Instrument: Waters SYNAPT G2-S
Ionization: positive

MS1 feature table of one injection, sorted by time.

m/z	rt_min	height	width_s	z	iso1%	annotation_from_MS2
720.4525	9.62	1.1e4	44	-	-
842.5527	9.62	1.1e4	44	1	58
764.4782	9.62	1.1e4	30	-	-
836.5369	9.62	1.0e4	35	-	-
783.5162	9.62	1.0e4	35	-	-
792.5109	9.62	1.0e4	21	-	-
719.4589	9.62	1.0e4	16	-	-
682.4362	9.62	9.8e3	30	-	-
791.4950	9.62	9.5e3	52	-	-
808.5043	9.62	9.4e3	35	-	-
742.4601	9.62	9.2e3	30	-	-
797.0059	9.62	8.7e3	30	-	-
844.5314	9.62	8.1e3	48	1	74
799.5321	9.62	7.9e3	71	-	-
803.0136	9.62	7.9e3	21	-	-
773.9943	9.62	7.8e3	34	-	-
819.0160	9.62	7.7e3	21	2	109
741.4591	9.62	7.2e3	21	-	-
758.4753	9.62	7.1e3	61	-	-
801.5275	9.62	7.0e3	30	-	-
776.4870	9.62	6.8e3	25	-	-
755.9820	9.62	6.2e3	35	-	-
841.5538	9.62	5.1e3	39	-	-
804.5502	9.68	1.8e5	35	1	48
820.5245	9.68	5.1e4	35	1	63
693.4521	9.68	2.5e4	16	-	-
766.4979	9.68	2.4e4	21	-	-
746.4734	9.68	1.7e4	30	1	77
846.5376	9.68	1.6e4	35	-	-
787.4992	9.68	1.5e4	16	-	-
792.4992	9.68	1.4e4	39	-	-
701.4440	9.68	1.4e4	25	-	-
758.4855	9.68	1.3e4	39	-	-
828.5352	9.68	1.3e4	34	-	-
793.5028	9.68	1.3e4	26	1	65
724.4479	9.68	1.3e4	27	-	-
776.5035	9.68	1.3e4	39	1	67
754.4879	9.68	1.2e4	26	-	-
707.4600	9.68	1.2e4	39	-	-
794.5274	9.68	1.2e4	16	-	-
740.4740	9.68	1.2e4	39	-	-
835.5290	9.68	1.2e4	30	-	-
763.4881	9.68	1.0e4	30	-	-
770.5040	9.68	1.0e4	35	1	65
784.4943	9.68	1.0e4	39	2	82
809.5227	9.68	1.0e4	34	-	-
831.5257	9.68	9.7e3	34	1	84
696.4431	9.68	9.7e3	39	-	-
743.4652	9.68	9.6e3	39	-	-
680.4214	9.68	9.4e3	27	-	-
823.5131	9.68	9.1e3	25	-	-
807.5189	9.68	9.1e3	65	-	-
779.5065	9.68	9.0e3	21	-	-
728.4742	9.68	9.0e3	25	-	-
712.4460	9.68	8.8e3	44	-	-
777.4876	9.68	8.7e3	35	-	-
725.4733	9.68	8.6e3	21	-	-
780.5062	9.68	8.6e3	44	-	-
788.4927	9.68	8.5e3	30	-	-
812.5029	9.68	8.4e3	39	-	-
752.9757	9.68	8.1e3	21	2	144
667.4230	9.68	7.3e3	25	-	-
744.4937	9.68	6.8e3	44	-	-
749.6732	9.68	6.3e3	30	-	-
801.5093	9.68	5.5e3	21	-	-
734.9654	9.68	4.7e3	21	-	-
824.5467	9.76	1.9e4	17	-	-
761.4824	9.76	1.4e4	48	-	-
795.5154	9.76	1.4e4	26	-	-
732.4666	9.76	1.3e4	30	-	-
848.5408	9.76	1.3e4	25	1	66
813.5253	9.76	1.3e4	21	2	62
751.4867	9.76	1.3e4	34	2	66
825.5224	9.76	1.1e4	26	-	-
765.4994	9.76	1.0e4	18	-	-
762.4695	9.76	9.4e3	35	-	-
773.5086	9.76	8.6e3	30	-	-
775.5132	9.76	8.5e3	48	-	-
820.5839	9.76	8.4e3	39	-	-
791.5089	9.76	8.4e3	26	-	-
817.5369	9.76	8.3e3	21	-	-
816.7203	9.76	8.2e3	14	-	-
806.5164	9.76	7.9e3	26	-	-
847.0437	9.76	7.1e3	30	-	-
838.5536	9.76	7.0e3	30	-	-
804.5036	9.76	6.9e3	21	-	-
845.5477	9.76	6.8e3	42	-	-
829.5154	9.76	6.3e3	17	-	-
834.5205	9.76	6.3e3	48	-	-
830.5638	9.82	3.4e4	44	1	48
743.4785	9.82	1.0e4	42	-	-
714.4593	9.82	9.9e3	34	-	-
818.6051	9.82	6.8e3	17	-	-
780.5507	9.91	6.1e5	17	1	43	C42H80NNaO8P+
784.5828	9.91	1.6e5	21	1	41
796.5236	9.91	1.1e5	50	1	46	C42H80KNO8P+
806.5646	9.91	1.1e5	17	1	42
732.5529	9.91	3.3e4	17	1	44
721.4754	9.91	1.6e4	42	1	73
792.5893	9.91	1.6e4	17	-	-
823.5422	9.91	1.2e4	22	-	-
834.5971	9.91	9.8e3	57	-	-
758.5684	9.97	9.0e5	34	1	43	PC 34:2, C42H80NO8P [M+H]+
781.0515	10.11	7.5e3	41	-	-
848.5284	10.11	4.4e3	21	-	-
765.6966	10.11	3.3e3	24	-	-
837.5556	10.17	4.7e3	84	-	-
821.0318	10.17	4.1e3	53	-	-
759.5040	10.17	3.7e3	99	-	-
736.4720	10.17	3.4e3	38	-	-
765.9001	10.17	2.8e3	26	-	-
846.5508	10.25	5.8e3	58	-	-
789.5080	10.25	4.2e3	62	-	-
792.1148	10.25	3.5e3	41	-	-
777.3038	10.25	2.9e3	38	-	-
703.5726	10.31	8.2e3	29	1	48
824.5555	10.31	4.5e3	17	-	-
725.5547	10.31	3.5e3	21	-	-
787.5055	10.40	6.4e3	79	2	61
768.4959	10.40	5.6e3	41	-	-
835.5450	10.40	5.1e3	50	-	-
827.5346	10.40	4.5e3	71	-	-
807.7153	10.40	4.3e3	38	-	-
779.5145	10.40	4.3e3	55	-	-
718.4498	10.40	4.2e3	46	-	-
810.5350	10.40	3.9e3	41	1	80
826.0237	10.40	3.8e3	26	-	-
798.9141	10.40	3.8e3	87	-	-
710.4570	10.40	3.8e3	92	-	-
743.6743	10.40	2.9e3	24	-	-
839.5380	10.46	7.3e3	53	-	-
746.4733	10.46	6.4e3	50	-	-
821.5355	10.46	5.8e3	50	-	-
728.4685	10.46	5.7e3	67	-	-
725.4635	10.46	5.6e3	41	-	-
770.4882	10.46	5.0e3	63	-	-
785.4879	10.46	4.6e3	16	-	-
782.5033	10.46	4.3e3	78	-	-
760.6875	10.46	4.3e3	62	-	-
793.1051	10.46	4.1e3	21	-	-
844.5543	10.46	3.9e3	50	-	-
767.4771	10.46	3.8e3	46	-	-
793.0055	10.46	3.8e3	53	-	-
780.3098	10.46	3.8e3	58	-	-
779.4950	10.46	3.7e3	53	-	-
789.1134	10.46	3.5e3	46	-	-
789.7028	10.46	3.3e3	46	-	-
844.0389	10.46	3.3e3	33	-	-
836.3395	10.46	3.2e3	29	-	-
760.0947	10.46	2.8e3	21	-	-
751.8829	10.46	2.8e3	43	-	-
807.3168	10.46	2.8e3	17	-	-
838.0531	10.46	2.8e3	21	-	-
804.5420	10.46	2.8e3	104	-	-
848.5415	10.54	1.1e4	38	1	56
756.4883	10.54	6.5e3	43	1	76
786.5023	10.54	5.8e3	38	-	-
834.5355	10.54	4.9e3	96	-	-
822.5177	10.54	4.5e3	26	-	-
705.4504	10.54	4.2e3	41	-	-
780.4984	10.54	4.0e3	50	-	-
724.4486	10.54	3.8e3	67	-	-
781.1037	10.54	3.7e3	41	-	-
750.8945	10.54	3.5e3	29	-	-
778.2978	10.54	3.5e3	55	-	-
773.0880	10.54	3.3e3	29	-	-
839.0436	10.54	3.1e3	33	-	-
743.0803	10.54	2.9e3	24	-	-
751.2899	10.54	2.9e3	29	-	-
786.0000	10.54	2.9e3	41	-	-
838.3143	10.54	2.8e3	58	-	-
764.4810	10.60	5.8e3	62	-	-
735.4640	10.60	4.1e3	79	-	-
826.5136	10.60	3.9e3	58	-	-
726.4570	10.60	3.7e3	21	-	-
805.5162	10.66	6.0e3	55	-	-
824.5375	10.66	6.0e3	58	-	-
762.5008	10.66	5.8e3	66	-	-
765.4916	10.66	5.1e3	34	-	-
780.5094	10.66	5.0e3	87	-	-
716.4624	10.66	4.9e3	54	-	-
721.4629	10.66	4.5e3	50	-	-
790.5047	10.66	4.4e3	62	-	-
747.4697	10.66	4.4e3	96	-	-
771.4954	10.66	4.3e3	50	-	-
830.5501	10.66	4.1e3	58	-	-
784.8955	10.66	4.1e3	65	-	-
733.4806	10.66	3.9e3	94	-	-
810.7183	10.66	3.8e3	54	-	-
697.4360	10.66	3.7e3	75	-	-
770.5047	10.66	3.5e3	29	-	-
826.5504	10.66	3.5e3	116	-	-
828.0352	10.66	3.4e3	24	-	-
779.2856	10.66	3.3e3	33	-	-
749.0795	10.66	3.3e3	55	-	-
696.4519	10.66	3.3e3	50	-	-
801.7112	10.66	3.3e3	62	-	-
686.4387	10.66	3.2e3	29	-	-
772.6880	10.66	3.2e3	34	-	-
754.4772	10.66	3.1e3	58	-	-
794.0968	10.66	3.1e3	17	2	69
761.2814	10.66	3.1e3	50	-	-
729.6535	10.66	3.1e3	21	-	-
797.7212	10.66	2.9e3	34	-	-
796.3033	10.66	2.9e3	29	-	-
688.4420	10.66	2.9e3	24	-	-
744.9752	10.66	2.9e3	38	-	-
810.5162	10.74	7.9e3	55	-	-
784.5061	10.74	5.7e3	29	-	-
801.5119	10.74	5.4e3	79	-	-
723.4607	10.74	4.9e3	50	-	-
838.5461	10.74	4.8e3	74	-	-
814.5124	10.74	4.6e3	46	-	-
717.4537	10.74	4.5e3	50	-	-
747.4945	10.74	4.5e3	79	-	-
779.4861	10.74	3.9e3	50	-	-
739.4764	10.74	3.7e3	108	-	-
738.4881	10.74	3.6e3	67	-	-
783.9070	10.74	3.6e3	41	-	-
700.4524	10.74	3.5e3	67	-	-
722.4598	10.74	3.5e3	24	-	-
784.6952	10.74	3.4e3	21	-	-
704.4631	10.74	3.4e3	38	-	-
804.7106	10.74	3.4e3	36	-	-
762.6993	10.74	3.4e3	45	-	-
825.3287	10.74	3.4e3	50	-	-
746.2826	10.74	3.3e3	33	-	-
842.7424	10.74	3.2e3	58	-	-
758.5036	10.74	3.2e3	45	-	-
765.5096	10.74	3.1e3	24	-	-
782.9107	10.74	3.1e3	22	-	-
840.5492	10.74	3.1e3	92	-	-
749.2754	10.74	3.0e3	41	-	-
767.6746	10.74	2.9e3	16	-	-
796.1103	10.74	2.9e3	58	-	-
804.3201	10.74	2.9e3	25	-	-
823.5120	10.74	2.8e3	79	-	-
731.4682	10.80	5.8e3	55	-	-
740.4799	10.80	5.8e3	21	-	-
736.4823	10.80	5.6e3	46	-	-
843.5340	10.80	4.7e3	22	-	-
702.4572	10.80	4.4e3	41	-	-
831.5431	10.80	4.4e3	108	1	78
784.1036	10.80	4.4e3	50	-	-
803.5250	10.80	4.2e3	65	-	-
774.4901	10.80	3.9e3	70	-	-
748.4695	10.80	3.9e3	26	-	-
768.5070	10.80	3.8e3	65	-	-
736.2889	10.80	3.7e3	45	-	-
754.6853	10.80	3.6e3	21	-	-
766.2932	10.80	3.5e3	34	-	-
753.4653	10.80	3.5e3	96	-	-
779.6825	10.80	3.5e3	38	-	-
821.5239	10.80	3.5e3	37	-	-
737.0752	10.80	3.3e3	24	-	-
784.0102	10.80	3.1e3	25	-	-
777.4903	10.80	3.1e3	26	-	-
778.4850	10.80	3.1e3	29	-	-
784.3055	10.80	3.0e3	26	-	-
828.5507	10.80	2.9e3	29	-	-
834.5992	10.88	2.3e4	33	1	50	C48H85NO8P+
766.4939	10.88	5.8e3	67	-	-
774.5081	10.88	5.0e3	49	-	-
741.4676	10.88	4.9e3	45	-	-
727.4720	10.88	4.3e3	78	-	-
753.5042	10.88	3.7e3	67	-	-
752.4738	10.88	3.7e3	70	-	-
757.8873	10.88	3.6e3	70	-	-
765.3000	10.88	3.5e3	50	-	-
689.4501	10.88	3.4e3	82	-	-
763.2949	10.88	3.2e3	29	-	-
788.9997	10.88	3.0e3	37	-	-
809.5313	10.94	5.2e3	84	-	-
719.4636	10.94	4.0e3	99	-	-
800.3284	10.94	3.5e3	54	-	-
754.4890	11.02	5.9e3	42	-	-
763.4972	11.02	5.4e3	50	-	-
744.4715	11.02	5.4e3	21	-	-
751.4889	11.02	5.2e3	82	-	-
803.5105	11.02	4.8e3	25	-	-
791.5204	11.02	4.6e3	84	-	-
783.5069	11.02	4.5e3	50	-	-
804.5104	11.02	4.4e3	51	-	-
715.4622	11.02	4.4e3	21	-	-
752.5038	11.02	3.7e3	25	-	-
816.3290	11.02	3.7e3	29	-	-
711.4541	11.02	3.6e3	62	-	-
796.7025	11.02	3.1e3	25	-	-
761.5059	11.02	3.0e3	67	-	-
808.7097	11.02	2.9e3	25	-	-
798.5155	11.08	5.6e3	74	-	-
805.5253	11.08	4.9e3	33	-	-
777.5074	11.08	4.6e3	53	-	-
756.4807	11.08	4.1e3	29	-	-
761.4762	11.08	3.9e3	45	-	-
748.4818	11.08	3.9e3	41	1	76
732.4609	11.08	3.6e3	83	-	-
726.4561	11.08	3.5e3	53	-	-
718.4651	11.08	3.3e3	49	-	-
785.9157	11.08	3.3e3	12	-	-
807.7156	11.08	3.2e3	25	-	-
739.8776	11.08	3.1e3	21	-	-
787.3042	11.08	3.1e3	33	-	-
696.4417	11.08	3.1e3	29	-	-
765.3089	11.08	3.0e3	34	-	-
769.6924	11.08	3.0e3	24	-	-
795.7138	11.08	2.9e3	49	-	-
766.9853	11.08	2.9e3	17	-	-
808.5333	11.14	3.5e3	20	-	-
793.5133	11.14	3.2e3	49	-	-
796.3316	11.14	3.1e3	21	-	-
760.4897	11.28	5.6e3	87	-	-
741.4814	11.28	4.9e3	49	1	67
703.4499	11.28	4.6e3	49	-	-
756.4997	11.28	4.0e3	37	-	-
709.4383	11.28	3.0e3	29	-	-
769.1007	11.28	2.9e3	29	-	-
722.4676	11.36	4.9e3	49	-	-
693.4424	11.36	3.7e3	29	-	-
721.2800	11.36	3.3e3	20	-	-
675.4331	11.36	3.1e3	25	-	-
773.4814	11.36	3.1e3	29	-	-
694.4423	11.36	3.0e3	25	-	-
822.5516	11.36	2.9e3	29	-	-
796.5099	11.42	4.8e3	29	-	-
814.5215	11.42	3.9e3	41	-	-
665.4173	11.42	3.4e3	70	-	-
667.4239	11.42	3.0e3	16	-	-
738.2941	11.42	2.8e3	37	-	-
752.4826	11.50	4.7e3	44	-	-
723.4607	11.50	3.5e3	32	-	-
737.4671	11.50	3.5e3	34	-	-
716.4497	11.50	3.5e3	36	-	-
843.5356	11.50	3.4e3	25	-	-
749.4909	11.50	2.8e3	45	-	-
762.4823	11.56	2.9e3	29	-	-
758.4850	11.62	4.3e3	29	-	-
779.4996	11.62	2.9e3	20	-	-
827.5411	11.62	2.8e3	41	-	-
708.5103	11.84	1.6e5	17	1	45
663.4522	11.84	1.2e5	17	1	43
685.4342	11.84	9.8e4	17	1	42
701.4082	11.84	3.3e4	17	-	-
607.3899	11.84	2.7e4	17	-	-
495.2653	11.84	2.4e4	17	-	-
737.4739	11.98	3.5e3	37	-	-
772.5839	11.98	3.4e3	42	1	54
759.4863	11.98	3.1e3	20	-	-
736.4737	11.98	3.0e3	45	-	-
848.5544	12.04	7.6e3	37	-	-
170.0968	12.18	2.9e3	107	-	-
781.5553	12.66	5.5e3	32	-	-
689.5457	12.72	9.8e3	17	1	47
705.5201	12.72	8.2e3	17	1	48
694.6117	12.72	3.6e3	17	1	63
820.5173	12.86	3.0e3	20	-	-
124.0873	13.19	7.9e3	33	-	-
103.9559	13.27	1.3e4	17	-	-
144.9826	13.27	7.1e3	24	-	-
105.9541	13.27	5.6e3	24	-	-
146.9804	13.27	3.3e3	38	-	-
735.5447	13.33	9.9e3	13	-	-
808.5819	13.42	8.8e5	16	1	44
782.5669	13.42	6.8e5	16	1	44	C42H82NNaO8P+
786.6000	13.42	5.0e5	16	1	45	PC 36:2, C44H84NO8P [M+H]+
828.5510	13.42	4.8e5	12	1	46	C46H80NO8P [M+Na]+
760.5843	13.42	3.8e5	16	1	43	PC 34:1, C42H82NO8P [M+H]+
806.5683	13.42	3.5e5	16	1	46	PC 38:6, C46H80NO8P [M+H]+
824.5558	13.42	2.8e5	12	1	43
844.5247	13.42	1.9e5	12	1	48
804.5503	13.42	1.7e5	25	1	48
832.5810	13.42	8.6e4	16	1	43
756.5528	13.42	7.5e4	16	1	44
778.5346	13.42	6.4e4	12	-	-
834.5954	13.42	4.1e4	16	1	42
780.5500	13.42	3.8e4	16	1	39
734.5677	13.42	2.1e4	16	1	46
802.5348	13.42	1.8e4	21	-	-
806.0624	13.42	8.6e3	21	-	-
725.5566	13.42	8.3e3	29	-	-
749.4670	13.42	5.5e3	16	-	-
823.5308	13.42	3.8e3	29	-	-
804.0618	13.42	3.8e3	21	-	-
761.4864	13.42	3.2e3	29	-	-
184.0735	13.48	9.4e3	26	-	-
703.5737	13.48	8.5e3	16	-	-
787.6665	13.48	6.8e3	26	-	-
815.6957	13.48	6.3e3	12	-	-
814.6878	13.48	5.9e3	26	-	-
768.5527	13.48	3.9e3	26	-	-
122.9645	13.54	1.4e4	12	-	-
335.1671	13.54	8.4e3	12	-	-
337.1830	13.54	6.8e3	12	-	-
246.8627	13.54	4.7e3	17	-	-
113.9641	13.62	7.2e4	32	-	-
141.9591	13.62	1.4e4	29	-	-
241.8843	13.68	3.2e3	21	1	26
131.9302	13.76	6.7e3	17	-	-
133.9283	13.76	2.8e3	12	-	-
137.9879	13.96	2.6e4	60	1	8
